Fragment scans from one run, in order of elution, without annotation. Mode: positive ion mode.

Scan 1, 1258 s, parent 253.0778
59.0612 45
108.9268 100
116.9682 26
126.9371 16
132.9629 22
150.9733 5
168.9838 78
195.0360 20
211.0308 10

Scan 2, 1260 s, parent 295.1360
59.0612 9
90.9770 6
116.9681 78
134.9787 4
195.0359 100
237.0824 68

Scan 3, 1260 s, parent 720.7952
57.0706 6
59.0612 16
71.0861 7
338.3778 6
356.3881 100
357.3910 11

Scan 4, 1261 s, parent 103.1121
53.0030 22
58.0659 10
59.0499 15
60.0452 22
60.0532 12
61.0292 100
74.0971 34

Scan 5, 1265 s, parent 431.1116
116.9682 89
134.9783 6
195.0360 100
237.0827 78

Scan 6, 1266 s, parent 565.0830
116.9682 61
195.0360 100
268.9492 6
310.9966 6
329.0069 9
371.0540 62

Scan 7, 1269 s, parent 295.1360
59.0612 7
90.9775 7
116.9681 75
134.9783 4
195.0360 100
237.0827 62

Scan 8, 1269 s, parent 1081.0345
93.8855 5
284.3312 11
844.9557 100
845.9587 28

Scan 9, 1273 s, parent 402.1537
70.0532 20
83.0610 10
92.0198 8
105.0703 4
173.0205 15
198.0527 5
200.0681 11
212.0678 9
216.0629 4
229.0949 4
241.0941 19
257.0888 9
267.0738 4
331.1299 4
359.1329 8
374.1474 100
375.1505 9
402.1540 14

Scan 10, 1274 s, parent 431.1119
116.9682 94
134.9785 6
195.0360 100
237.0828 66

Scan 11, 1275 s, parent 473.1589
116.9681 72
134.9785 5
195.0360 100
237.0827 60

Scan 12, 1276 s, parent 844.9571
71.0863 13
85.1018 6
92.0226 2
93.8792 2
93.8857 5
199.1473 1
284.3314 13
299.2009 1
340.3940 11
392.0198 1
844.9559 100

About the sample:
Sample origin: Homo sapiens
MS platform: Q-Exactive MS
Study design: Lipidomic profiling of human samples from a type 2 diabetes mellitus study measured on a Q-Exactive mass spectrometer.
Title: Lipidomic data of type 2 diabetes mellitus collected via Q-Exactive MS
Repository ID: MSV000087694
